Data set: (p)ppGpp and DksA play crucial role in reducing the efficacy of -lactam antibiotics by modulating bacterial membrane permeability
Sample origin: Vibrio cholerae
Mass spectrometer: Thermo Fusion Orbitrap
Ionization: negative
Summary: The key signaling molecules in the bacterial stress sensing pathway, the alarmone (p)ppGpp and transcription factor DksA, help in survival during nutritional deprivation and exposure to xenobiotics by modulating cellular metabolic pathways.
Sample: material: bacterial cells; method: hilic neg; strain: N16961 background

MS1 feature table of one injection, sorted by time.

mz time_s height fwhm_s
434.935 157 1.5e4 9
436.932 157 1.4e4 12
481.914 157 9.1e3 7
398.028 157 7.8e3 37
140.986 157 7.5e3 18
194.987 157 7.1e3 21
408.057 157 5.5e3 14
432.759 157 5.1e3 18
564.922 157 5.1e3 11
130.957 157 4.9e3 7
421.959 159 4.9e4 9
372.070 159 3.4e4 9
358.055 159 3.2e4 9
497.888 159 2.3e4 12
322.989 159 2.0e4 35
571.821 159 1.9e4 9
332.052 159 1.7e4 11
448.088 159 1.5e4 9
384.003 159 1.3e4 9
377.084 159 1.3e4 12
405.985 159 1.3e4 11
499.886 159 1.2e4 9
386.000 159 1.2e4 12
573.818 159 1.1e4 11
326.209 159 1.0e4 16
569.824 159 1.0e4 7
479.917 159 9.0e3 9
425.953 159 8.8e3 12
555.847 159 8.3e3 11
525.088 159 7.2e3 11
407.982 159 7.2e3 12
556.119 159 7.1e3 9
629.780 159 6.7e3 7
136.997 159 5.5e3 21
721.683 159 5.3e3 14
341.039 161 5.8e4 28
244.060 161 3.2e4 28
352.972 161 2.5e4 27
133.014 161 2.3e4 20
417.057 161 1.9e4 18
645.754 161 9.7e3 14
347.073 161 9.5e3 21
153.030 161 8.6e3 27
301.021 161 7.6e3 21
493.204 163 2.0e4 7
325.066 163 1.0e4 25
404.131 164 4.3e4 7
462.173 164 3.8e4 7
256.077 164 2.6e4 7
475.205 164 2.3e4 7
88.040 164 2.0e4 11
387.225 164 1.6e4 11
362.172 164 1.6e4 7
229.156 164 1.6e4 7
100.040 164 1.4e4 9
336.158 164 1.3e4 7
264.073 164 7.0e3 30
201.968 166 5.2e4 7
302.172 166 5.1e4 9
93.046 166 5.0e4 7
113.024 166 4.9e4 43
357.214 166 4.2e4 11
318.167 166 4.2e4 9
329.183 166 4.0e4 9
74.025 166 3.5e4 11
144.030 166 3.5e4 9
327.095 166 3.3e4 9
272.162 166 3.2e4 9
132.030 166 3.2e4 7
261.125 166 2.9e4 7
485.273 166 2.7e4 9
85.029 166 2.7e4 18
332.183 166 2.6e4 7
189.040 166 2.4e4 9
99.045 166 2.2e4 11
199.038 166 2.2e4 7
151.026 166 2.2e4 11
188.093 166 2.1e4 7
444.246 166 2.0e4 9
143.035 166 2.0e4 9
381.046 166 1.8e4 7
192.034 166 1.8e4 11
458.262 166 1.8e4 7
324.133 166 1.7e4 9
292.131 166 1.5e4 7
396.152 166 1.5e4 7
126.020 166 1.4e4 14
130.087 166 1.4e4 16
173.046 166 1.2e4 7
388.100 166 1.0e4 7
208.986 166 9.1e3 7
215.056 166 7.3e3 7
112.040 166 7.3e3 25
82.030 166 7.2e3 30
315.168 168 5.6e4 9
243.028 168 5.4e4 14
165.023 168 5.3e4 9
298.177 168 5.1e4 11
359.194 168 4.8e4 9
250.973 168 4.6e4 12
392.183 168 4.1e4 9
345.178 168 3.9e4 11
304.152 168 3.9e4 7
355.088 168 3.5e4 7
358.998 168 2.7e4 7
228.051 168 2.6e4 7
328.188 168 2.5e4 7
181.051 168 2.4e4 9
301.152 168 2.4e4 9
242.044 168 2.2e4 7
314.172 168 2.1e4 11
203.104 168 2.0e4 11
332.162 168 2.0e4 7
185.057 168 1.9e4 9
457.267 168 1.8e4 7
265.148 168 1.7e4 20
276.102 168 1.6e4 11
163.061 168 1.6e4 21
390.171 168 1.6e4 11
127.076 168 1.6e4 12
400.220 168 1.5e4 7
173.093 168 1.5e4 9
406.198 168 1.4e4 7
246.044 168 1.4e4 7
443.251 168 1.3e4 7
205.065 168 1.2e4 7
201.040 168 1.2e4 7
471.283 168 1.2e4 7
507.221 168 1.1e4 7
245.078 168 1.1e4 25
393.115 168 1.1e4 7
313.079 168 1.1e4 7
172.061 168 1.1e4 12
246.098 168 1.1e4 7
375.189 168 1.1e4 9
319.045 168 1.1e4 7
72.993 168 1.0e4 20
453.127 168 1.0e4 7
156.067 168 1.0e4 25
403.220 168 9.8e3 7
341.027 168 9.7e3 7
275.018 168 8.8e3 9
175.061 168 7.5e3 28
346.928 168 7.5e3 176
267.048 168 6.8e3 25
341.183 168 6.2e3 9
163.040 170 4.9e4 12
372.214 170 4.8e4 11
165.019 170 3.3e4 14
173.082 170 3.1e4 12
331.163 170 2.6e4 14
187.061 170 2.0e4 11
207.051 170 1.9e4 21
415.220 170 1.9e4 14
177.004 170 1.9e4 9
191.056 170 1.8e4 16
378.167 170 1.8e4 12
165.032 170 1.7e4 11
91.055 170 1.6e4 9
429.236 170 1.5e4 9
289.000 170 1.5e4 7
252.970 170 1.5e4 12
444.137 170 1.4e4 9
284.162 170 1.4e4 12
182.057 170 1.1e4 9
493.231 170 1.1e4 7
376.155 170 1.1e4 9
313.099 170 9.7e3 30
324.906 170 9.5e3 11
234.158 170 8.5e3 161
260.125 170 7.9e3 11
234.999 170 7.7e3 9
173.057 172 3.9e4 14
719.487 172 3.2e4 7
237.092 172 2.9e4 14
303.025 172 2.8e4 9
103.004 172 2.6e4 27
339.200 172 2.4e4 18
98.967 172 2.1e4 23
214.960 172 1.9e4 12
167.021 172 1.7e4 11
164.058 172 1.6e4 16
309.095 172 1.5e4 14
281.055 172 1.5e4 7
155.046 172 1.4e4 14
672.358 172 1.3e4 16
584.193 172 1.3e4 11
340.072 172 1.0e4 7
689.496 172 8.6e3 18
403.307 172 7.6e3 18
267.146 172 7.2e3 9
212.056 172 6.8e3 18
171.077 172 6.5e3 16
96.970 173 5.8e4 23
155.002 173 5.0e4 176
187.019 173 4.8e4 18
71.014 173 4.4e4 25
325.184 173 4.2e4 169
473.218 173 4.2e4 85
344.183 173 4.2e4 16
165.077 173 3.9e4 16
195.051 173 3.7e4 20
141.924 173 2.9e4 151
287.055 173 2.7e4 9
135.921 173 2.5e4 9
297.153 173 2.5e4 136
228.908 173 2.4e4 7
256.767 173 2.3e4 9
411.108 173 2.1e4 21
162.042 173 2.0e4 14
192.949 173 1.7e4 11
302.841 173 1.7e4 5
174.978 173 1.7e4 9
375.131 173 1.5e4 28
192.051 173 1.4e4 16
165.041 173 1.4e4 14
279.233 173 1.3e4 82
304.838 173 1.3e4 5
225.098 173 1.2e4 16
227.033 173 9.7e3 16
217.971 173 9.3e3 7
223.082 173 8.7e3 28
219.099 173 8.7e3 16
160.911 173 8.4e3 21
158.912 173 8.4e3 43
714.508 173 6.8e3 20
127.051 173 6.6e3 9
190.952 175 5.0e4 12
273.002 175 2.5e4 9
191.108 175 1.7e4 39
467.244 175 1.7e4 48
287.125 175 1.6e4 11
154.975 175 1.0e4 9
213.186 175 9.5e3 151
361.173 175 9.4e3 18
252.952 175 8.6e3 9
114.980 175 7.1e3 18
136.997 175 5.2e3 27
213.124 177 1.0e4 20
207.139 177 6.8e3 23
380.889 177 6.2e3 169
441.752 177 6.0e3 14
385.100 180 5.1e4 14
423.056 180 2.9e4 14
96.009 180 1.0e4 46
496.989 180 9.8e3 12
212.075 180 8.6e3 27
459.033 180 7.9e3 14
483.041 180 7.0e3 7
407.082 180 6.4e3 7
290.136 180 6.1e3 16
108.021 180 4.8e3 14
378.980 182 4.3e4 51
173.009 182 3.9e4 43
205.160 182 2.5e4 128
242.986 182 2.5e4 37
445.122 182 2.3e4 16
292.050 182 9.2e3 12
804.238 182 7.6e3 7
305.030 182 6.8e3 11
683.020 184 5.1e4 46
877.168 184 4.4e4 12
247.170 184 4.0e4 165
269.081 184 2.8e4 48
718.997 184 2.7e4 43
257.089 184 2.2e4 34
593.113 184 1.8e4 44
839.212 184 1.4e4 9
951.101 184 1.3e4 25
135.045 184 1.3e4 167
265.915 184 1.3e4 11
268.240 184 1.2e4 9
513.149 184 1.1e4 9
687.014 184 1.1e4 43
312.172 184 1.0e4 43
953.100 184 9.0e3 16
710.039 184 7.7e3 28
989.076 184 6.7e3 9
267.028 184 6.6e3 28
382.886 184 6.0e3 126
705.019 184 6.0e3 32
200.174 184 5.7e3 21
363.120 186 1.4e4 18
267.033 186 1.1e4 12
669.043 186 9.8e3 19
255.089 186 9.0e3 25
385.009 186 7.2e3 43
463.028 187 1.9e4 46
367.049 187 1.7e4 48
400.962 187 1.5e4 51
267.125 187 1.4e4 18
126.017 187 9.9e3 46
722.991 187 9.6e3 44
435.152 187 8.0e3 21
423.009 187 7.2e3 44
243.006 187 6.3e3 11
352.051 187 5.8e3 43
136.040 187 5.5e3 23
667.046 189 1.2e4 32
474.895 189 1.1e4 28
139.975 189 8.8e3 41
740.978 189 8.6e3 35
760.947 189 8.4e3 37
267.120 189 6.8e3 32
633.066 189 6.8e3 43
293.003 189 6.2e3 80
93.034 189 5.8e3 16
477.934 189 5.7e3 23
112.023 189 5.3e3 34
85.004 189 5.2e3 19
404.002 189 5.0e3 30
267.233 189 4.8e3 23
325.032 191 4.9e4 50
649.040 191 2.1e4 46
434.996 191 1.7e4 41
327.029 191 1.6e4 48
562.804 191 1.2e4 25
119.947 191 1.1e4 27
498.900 191 9.8e3 39
433.038 191 9.5e3 43
548.827 191 8.8e3 30
500.898 191 8.7e3 27
724.971 191 7.9e3 41
122.033 191 7.3e3 121
600.778 191 7.2e3 18
546.830 191 6.9e3 25
674.710 191 6.4e3 16
798.903 191 6.2e3 34
517.888 191 6.1e3 11
408.947 191 6.0e3 28
146.966 191 5.8e3 27
515.890 191 4.9e3 19
488.871 193 3.7e4 28
490.869 193 3.7e4 32
450.916 193 3.3e4 32
335.061 193 2.9e4 44
720.975 193 2.5e4 44
758.949 193 2.3e4 30
756.952 193 1.5e4 39
426.965 193 1.4e4 43
472.897 193 1.2e4 25
868.860 193 1.1e4 28
706.999 193 9.4e3 43
794.908 193 7.5e3 41
441.958 193 7.3e3 34
778.934 193 7.2e3 16
832.883 193 7.1e3 28
224.166 193 6.9e3 103
242.791 193 6.7e3 12
792.929 193 6.2e3 9
524.848 193 6.2e3 18
622.760 193 6.1e3 14
528.843 193 5.7e3 21
476.892 193 5.7e3 16
169.877 193 5.2e3 28
796.924 193 5.1e3 18
124.001 193 4.9e3 14
452.913 195 3.6e4 34
449.012 195 2.7e4 46
492.866 195 2.0e4 30
418.933 195 1.6e4 48
566.798 195 1.3e4 21
705.002 195 1.2e4 32
522.945 195 1.2e4 39
796.905 195 9.8e3 39
320.085 195 9.4e3 19
408.994 195 9.1e3 43
397.080 195 8.3e3 48
512.916 195 8.3e3 35
731.004 195 7.9e3 35
574.830 195 5.7e3 16
866.861 195 5.3e3 30
276.825 195 5.3e3 14
240.793 195 5.3e3 14
712.666 195 5.3e3 19
300.869 195 5.2e3 14
550.825 195 5.2e3 16
564.801 196 1.9e4 25
316.723 196 8.8e3 18
870.857 196 8.7e3 27
742.976 196 8.6e3 32
508.929 196 7.9e3 37
514.913 196 7.9e3 39
459.203 196 5.6e3 16
399.077 196 5.5e3 27
494.864 196 5.2e3 21
398.965 198 2.3e4 37
254.080 198 1.9e4 9
526.845 198 9.1e3 27
638.734 198 8.6e3 23
330.700 198 8.4e3 18
436.939 198 7.9e3 23
491.872 198 7.5e3 12
318.720 198 6.2e3 18
136.863 198 6.0e3 41
524.942 198 5.8e3 34
160.844 198 5.4e3 46
451.010 198 5.0e3 28
102.064 198 5.0e3 21
160.061 200 2.2e4 9
